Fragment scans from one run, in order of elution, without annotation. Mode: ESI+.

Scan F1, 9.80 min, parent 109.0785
- ++++ >60%: 109.0793
- ++ 5-25%: 78.9988	88.0067

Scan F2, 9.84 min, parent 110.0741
- ++++ >60%: 110.0734
- ++ 5-25%: 85.0004	88.0080	97.0097	100.0154	106.0194

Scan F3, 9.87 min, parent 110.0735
- ++++ >60%: 110.0738
- ++ 5-25%: 79.0016	88.0035	97.0128	97.9987

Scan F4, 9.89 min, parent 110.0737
- ++++ >60%: 110.0722
- ++ 5-25%: 79.0020	83.9992	88.0067	89.0017	106.0192

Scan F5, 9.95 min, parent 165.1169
- ++++ >60%: 165.1181
- +++ 25-60%: 124.0894	147.0969
- ++ 5-25%: 80.9486	91.0562	93.0666	97.0358	108.0435	108.0833	123.0827	125.0866	134.0979	136.1020
- + <5%: 83.0644	123.1053	148.0880

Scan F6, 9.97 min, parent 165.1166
- ++++ >60%: 165.1181
- +++ 25-60%: 124.0874	148.0949
- ++ 5-25%: 83.0631	106.0669	107.0660	108.0444	113.1066	122.1018	123.0842	123.1016	125.0800	135.1210	137.1133	139.1253	148.0730	149.0842
- + <5%: 99.0566	136.1057	137.0274

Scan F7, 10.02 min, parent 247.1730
- ++++ >60%: 124.0900
- ++ 5-25%: 148.0929	165.1163	206.1488
- + <5%: 124.0631	125.0969

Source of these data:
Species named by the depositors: Homo sapiens
Instrument: maXis
Run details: method: C18 reverse phase, positive ESI, maXis Impact HD; strain: Lachnospiraceae sp. 5 1 57FAA; medium: reinforced clostridial medium; setting: anaerobic; extract: SPE, 100% methanol elution; material: culture supernatant
Data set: HMP cultures full set
Tags: bacteria, cultures, gut
